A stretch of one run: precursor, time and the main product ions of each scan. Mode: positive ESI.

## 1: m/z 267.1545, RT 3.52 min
93.067 2
97.101 9
111.075 7
131.077 5
153.093 4
157.085 5
159.079 5
161.071 3
163.047 4
164.116 5
174.136 4
181.074 3
183.099 6
203.135 3
205.144 5
205.160 4
207.133 6
209.115 4
211.106 6
217.072 5
223.178 4
225.051 3
225.104 5
235.025 5
243.096 6
247.074 3
248.122 4
249.099 7
249.125 6
249.151 4
251.151 5
255.095 7
262.088 4
265.137 8
267.154 100

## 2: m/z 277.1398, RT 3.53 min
109.100 7
123.074 9
156.000 12
167.108 16
172.103 11
173.003 12
173.079 12
189.111 10
191.101 9
196.978 11
206.981 15
215.033 16
227.047 9
227.115 21
235.030 9
237.097 9
241.167 14
247.091 14
259.052 10
259.109 5
259.142 18
261.103 13
261.158 16
277.142 100

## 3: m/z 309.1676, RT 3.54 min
95.091 57
99.032 39
101.051 31
109.100 52
119.087 37
123.084 33
165.112 33
173.094 55
177.044 30
177.096 53
179.113 54
183.107 36
187.032 39
193.163 48
205.061 40
205.109 39
211.099 36
211.141 45
217.123 36
219.135 67
221.102 35
221.985 42
224.141 39
225.075 31
233.099 36
251.134 32
257.171 63
273.130 35
275.184 45
275.203 68
277.140 42
291.150 57
291.173 74
307.102 100
307.148 57
307.190 81

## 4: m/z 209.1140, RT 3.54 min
95.039 2
99.037 2
105.033 12
109.081 1
121.063 3
127.078 2
136.934 2
149.059 34
151.101 2
153.075 3
153.093 2
154.006 3
163.110 3
164.106 2
169.085 2
177.058 2
190.119 2
191.066 2
191.147 3
192.094 2
193.157 2
203.055 1
209.114 100

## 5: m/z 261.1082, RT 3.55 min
113.098 4
167.133 1
173.119 5
175.067 6
205.045 4
215.135 2
219.023 4
229.027 4
243.145 6
244.067 5
245.128 5
261.106 100

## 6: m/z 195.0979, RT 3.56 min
108.960 54
119.076 89
125.961 70
131.089 30
137.061 95
153.048 100
163.071 82
188.966 39

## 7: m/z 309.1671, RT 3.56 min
95.088 4
123.077 6
124.032 4
125.062 5
145.107 4
151.118 5
166.065 5
169.015 4
169.110 4
173.096 5
175.100 4
179.115 7
189.108 5
195.100 5
197.988 4
213.165 6
220.110 4
223.107 5
225.111 4
233.122 6
244.121 6
245.098 4
250.174 5
255.127 4
259.095 6
265.167 4
267.091 5
275.155 4
275.197 9
277.202 4
291.187 8
293.184 7
307.126 6
307.154 11
307.194 6
309.166 100

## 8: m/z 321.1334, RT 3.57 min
83.048 5
107.050 4
107.079 6
123.046 6
127.079 8
143.064 5
165.049 5
170.133 6
181.081 4
189.106 3
191.045 5
192.019 5
200.998 4
211.149 6
221.111 4
227.113 4
233.135 7
235.103 9
239.110 5
242.147 5
246.146 4
249.161 5
259.055 6
280.078 4
285.139 5
287.146 4
289.069 4
293.143 3
299.085 4
303.137 6
304.156 6
305.134 4
305.164 4
319.104 4
319.158 6
321.133 100

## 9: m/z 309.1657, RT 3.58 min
97.067 16
99.076 11
105.069 12
115.079 13
123.087 14
125.096 14
135.119 16
136.072 9
137.090 12
145.094 10
149.127 11
160.995 15
167.143 16
173.100 11
183.093 10
189.127 14
191.112 15
207.068 13
209.117 10
230.054 13
251.120 9
255.165 10
271.114 10
273.180 22
273.972 10
275.184 37
275.214 13
282.993 10
291.195 18
292.198 21
293.159 19
293.206 15
305.069 11
307.147 28
307.181 18
309.168 100

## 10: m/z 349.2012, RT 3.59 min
95.087 4
107.052 5
109.068 4
124.115 4
149.061 4
150.068 5
153.125 4
159.053 6
159.839 4
165.123 4
188.990 5
191.142 5
193.125 7
199.093 4
203.107 5
207.098 5
213.144 5
215.019 4
243.082 4
247.169 4
251.123 4
268.165 4
278.221 4
286.153 5
293.218 4
294.231 6
303.150 4
311.174 4
313.175 7
315.124 4
318.082 5
330.215 4
331.212 4
338.155 4
347.188 8
349.197 100

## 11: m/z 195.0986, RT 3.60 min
97.994 22
137.099 21
195.102 100

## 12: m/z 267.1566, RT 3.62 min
108.089 7
149.108 8
185.109 6
191.061 8
192.041 6
196.991 6
205.124 8
209.113 17
209.149 9
217.105 5
225.004 9
245.081 7
249.151 16
250.182 7
251.164 4
265.077 9
265.197 6
267.155 100

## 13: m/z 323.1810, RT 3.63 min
96.080 12
99.040 11
113.062 21
117.072 14
135.081 16
143.066 13
154.046 16
163.079 14
169.081 18
169.112 13
177.159 13
203.934 11
205.075 15
209.088 12
221.053 22
225.057 15
233.036 13
233.126 14
249.142 23
250.164 17
265.088 25
265.111 14
265.174 18
277.072 16
277.116 12
277.156 13
279.140 14
285.240 13
287.179 13
289.155 13
289.190 24
298.148 18
305.171 28
306.178 13
321.136 28
323.184 100

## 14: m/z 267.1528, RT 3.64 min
121.103 12
125.103 8
137.132 13
159.080 12
161.036 8
165.058 13
167.067 15
173.061 11
180.074 14
183.127 8
188.075 7
189.075 10
191.088 10
191.767 6
217.075 8
231.139 13
243.074 11
249.101 8
249.116 10
249.140 14
250.139 13
251.170 21
263.075 7
264.951 5
265.124 10
267.153 100

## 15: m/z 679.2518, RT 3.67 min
335.183 3
337.104 58
337.202 6
338.099 10
363.119 4
363.172 4
365.067 11
365.135 100
365.191 8
366.135 25
367.127 4
367.153 7
367.209 4
395.215 3

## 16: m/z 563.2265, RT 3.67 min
149.064 3
189.027 3
219.097 3
222.010 4
247.101 3
248.988 4
249.115 17
250.111 6
251.103 3
251.121 4
252.128 4
265.137 3
321.154 3
335.182 6
337.103 100
338.039 3
338.067 6
338.107 21
339.103 3
339.185 4
339.226 3
365.135 3
545.321 3
561.231 3

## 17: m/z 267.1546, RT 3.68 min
99.076 10
107.051 5
109.027 9
127.112 16
133.104 13
161.070 2
163.077 6
165.059 16
168.117 6
175.003 5
186.056 8
187.029 13
187.114 8
194.092 5
207.079 8
208.093 2
230.156 9
232.122 5
232.155 10
249.119 9
249.153 24
251.109 11
251.156 11
251.198 10
265.147 7
265.182 6
267.158 100

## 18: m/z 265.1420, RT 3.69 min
101.025 5
105.032 7
121.101 7
125.090 10
155.094 6
155.111 4
157.074 5
165.113 8
173.003 7
175.032 9
179.055 6
179.065 8
185.124 8
189.122 5
191.099 7
193.036 9
200.915 5
202.118 4
207.107 12
213.853 3
215.837 2
229.061 8
229.146 2
235.025 5
237.122 5
241.097 7
243.072 5
243.101 4
247.140 7
247.172 6
249.148 8
249.185 8
265.142 100

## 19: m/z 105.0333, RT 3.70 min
77.503 5
105.033 100

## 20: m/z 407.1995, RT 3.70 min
95.052 9
143.101 9
147.086 8
155.077 8
155.100 7
183.004 6
187.078 8
195.079 8
197.113 8
200.109 9
223.147 8
225.149 8
233.078 44
237.094 10
249.118 7
251.123 36
252.123 7
253.124 8
255.081 13
255.141 7
259.088 8
265.132 7
269.200 10
279.126 7
283.146 9
307.232 9
309.163 7
321.213 7
329.143 7
331.005 7
339.229 7
389.202 7
390.188 7
405.186 32
405.216 15
407.203 100

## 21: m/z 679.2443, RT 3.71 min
337.103 65
338.108 10
351.219 3
363.168 3
365.136 100
365.194 8
366.072 3
366.139 25
679.239 31

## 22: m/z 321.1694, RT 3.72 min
93.073 18
95.066 17
107.081 16
123.029 5
143.103 18
159.038 15
181.087 14
195.112 20
205.073 14
214.039 9
219.063 10
226.118 14
232.965 9
243.122 14
247.082 10
259.077 18
261.087 17
263.129 17
269.161 9
279.149 10
285.055 22
286.174 12
301.134 19
303.165 24
305.179 20
305.218 18
319.147 16
319.182 23
319.218 23
321.172 100

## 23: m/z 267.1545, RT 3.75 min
91.043 57
93.074 100
121.100 55
125.061 43
135.064 65
135.097 44
167.059 64
189.089 43
191.187 71
212.093 72
214.982 57
219.059 17
221.077 26
221.108 33
224.086 73
231.058 57
233.073 57
233.148 43
245.126 62
246.989 50
249.110 74
249.156 69
265.262 37

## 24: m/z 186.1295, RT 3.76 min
93.051 7
111.039 15
119.000 23
121.068 19
127.075 16
144.140 19
157.107 14
163.115 100
183.093 5
186.126 38

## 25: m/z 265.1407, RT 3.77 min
97.029 11
123.113 9
124.077 10
125.062 8
171.106 8
177.089 8
205.085 7
217.091 4
219.092 6
234.965 3
245.193 6
247.145 6
248.125 7
265.139 100

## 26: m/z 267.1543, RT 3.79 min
105.037 10
109.107 8
121.104 9
125.097 6
133.098 15
135.119 8
159.107 8
161.056 7
161.085 7
161.132 8
167.113 10
177.129 9
178.128 5
193.109 7
205.116 7
207.098 6
209.117 11
214.085 3
233.187 9
239.135 13
243.023 8
249.079 2
249.144 10
250.114 6
263.074 6
265.139 5
267.156 100

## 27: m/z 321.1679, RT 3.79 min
137.057 6
173.099 10
177.086 5
191.128 3
203.062 3
209.117 6
212.987 8
230.086 7
261.120 3
262.122 7
276.164 8
277.180 6
285.240 5
286.022 9
295.082 5
303.136 6
305.153 5
305.202 6
318.819 3
319.154 18
321.167 100

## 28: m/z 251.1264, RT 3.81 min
105.069 17
107.086 10
116.049 15
163.125 21
163.155 12
166.120 11
171.086 16
175.145 13
177.091 11
181.086 10
209.163 9
217.166 10
229.095 13
235.005 6
235.174 12
241.028 20
247.038 12
249.118 10
251.125 100

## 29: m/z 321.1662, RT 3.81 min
127.079 7
151.074 8
167.079 4
177.120 9
203.061 7
204.074 6
215.103 10
218.041 7
219.146 4
231.049 7
231.092 7
239.130 5
245.175 6
250.105 5
251.103 11
254.089 6
267.124 4
269.072 5
274.154 7
274.987 8
279.158 7
279.262 4
285.128 5
301.126 7
303.172 5
319.123 14
319.143 21
319.181 10
319.225 6
321.166 100

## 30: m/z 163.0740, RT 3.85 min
105.034 100
117.060 37
151.063 35

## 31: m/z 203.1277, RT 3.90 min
97.103 78
100.034 54
125.099 51
135.082 70
158.993 65
183.002 31
184.142 81
187.102 100

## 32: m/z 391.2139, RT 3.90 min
85.103 13
97.065 12
111.076 11
123.046 11
127.083 14
129.097 24
137.077 12
157.095 16
167.032 12
175.120 14
183.068 12
183.091 12
203.129 19
213.117 28
224.080 12
231.124 48
233.035 13
233.074 17
241.074 14
245.135 22
247.070 15
249.133 18
253.045 12
265.137 24
271.143 14
277.104 13
281.167 12
349.981 11
355.198 15
357.212 14
373.169 30
373.221 100
374.207 11
389.128 12
389.175 33
389.211 40

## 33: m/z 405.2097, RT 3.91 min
125.060 16
131.087 15
143.073 24
149.075 13
163.080 12
165.082 15
178.074 14
179.073 11
181.057 16
187.103 13
189.079 16
192.039 13
195.119 18
209.082 24
217.088 24
217.116 27
217.141 12
227.129 100
233.087 15
253.008 14
261.078 14
263.085 12
269.142 26
293.205 15
305.097 12
311.128 13
335.085 11
337.208 20
341.159 15
373.142 16
385.196 23
385.226 16
387.198 81
387.241 13
403.171 22
403.207 31

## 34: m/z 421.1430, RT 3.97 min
93.073 2
95.092 1
113.101 1
143.107 1
159.094 1
180.981 2
205.090 1
223.048 1
229.143 3
233.075 2
243.063 1
259.157 1
261.112 2
267.153 1
269.172 4
270.147 1
270.172 1
273.110 1
279.158 1
290.159 1
293.116 1
335.187 2
347.103 1
351.235 1
359.252 1
367.249 2
369.237 1
369.283 1
402.177 2
404.289 1
405.187 2
418.272 1
419.142 2
419.166 3
419.234 10
421.145 100

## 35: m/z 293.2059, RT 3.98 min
95.086 45
97.065 22
105.069 33
107.088 18
109.069 20
110.093 20
127.107 18
133.104 37
134.099 14
147.121 26
153.130 18
159.116 17
165.102 18
171.113 15
193.130 20
209.118 34
227.170 16
229.164 18
233.161 13
234.105 17
246.205 13
247.197 22
249.182 14
255.028 14
257.154 18
258.130 17
259.207 25
265.204 20
273.151 23
274.141 20
274.187 14
275.140 34
275.200 100
276.190 15
277.199 18
291.174 13

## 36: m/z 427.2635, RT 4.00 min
129.086 5
133.097 6
142.085 5
149.058 7
160.994 6
163.070 7
175.088 7
188.053 6
189.053 4
195.100 5
199.134 5
207.094 4
211.118 5
213.050 4
225.117 7
228.122 9
229.127 6
237.102 7
255.154 5
259.071 4
261.100 5
265.065 7
270.107 5
271.185 6
295.186 5
320.186 5
333.160 5
386.163 5
393.177 5
400.160 5
407.274 5
409.249 5
417.093 5
425.191 6
425.243 18
427.259 100

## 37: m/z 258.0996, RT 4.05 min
105.013 20
105.032 74
106.036 16
130.964 8
141.090 16
151.069 13
153.129 13
160.991 26
163.068 33
164.079 75
165.068 6
166.044 8
174.985 13
178.984 7
181.126 12
181.160 15
191.000 15
197.011 47
211.139 13
215.025 100
216.031 15
224.098 12
227.119 13
233.046 11
237.010 16
237.035 9
239.136 28
240.064 19
240.127 47
241.101 15
241.133 53
243.148 15
247.093 12

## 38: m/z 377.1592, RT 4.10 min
105.035 11
121.066 5
157.052 3
160.989 31
161.978 5
164.964 4
173.051 4
173.062 4
179.000 14
191.060 8
196.976 4
197.010 11
197.077 7
211.152 4
215.020 21
216.027 5
219.038 5
231.086 4
234.173 4
258.099 100
259.098 22
260.104 4
277.067 14
278.064 4
279.115 4
289.096 4
295.004 8
295.081 35
296.082 4
296.095 5
313.037 4
313.090 16
314.095 8
361.192 4
375.181 5
375.206 5

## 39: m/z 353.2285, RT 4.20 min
113.091 4
123.075 3
149.071 2
162.986 3
163.080 2
167.114 2
175.065 2
181.098 4
195.155 2
199.140 2
212.093 3
212.168 2
219.051 2
233.058 2
234.193 2
243.073 2
244.071 2
246.183 2
267.128 2
276.158 2
277.194 3
277.222 2
294.179 2
307.183 2
316.155 2
319.148 3
333.195 6
334.194 2
335.184 2
349.940 2
350.861 3
351.116 2
351.177 9
351.220 14
351.322 3
353.230 100

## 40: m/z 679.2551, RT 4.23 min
243.104 3
337.064 12
337.103 69
338.112 16
351.178 3
353.212 4
365.136 100
366.139 16
367.111 4
375.082 4

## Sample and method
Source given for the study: environmental samples
Instrument: maXis
Study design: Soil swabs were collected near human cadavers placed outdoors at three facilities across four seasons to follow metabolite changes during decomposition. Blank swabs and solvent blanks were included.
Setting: temperate forest facility
Material: soil swab near human cadaver
Method: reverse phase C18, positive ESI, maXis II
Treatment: cadaver decomposition
Study: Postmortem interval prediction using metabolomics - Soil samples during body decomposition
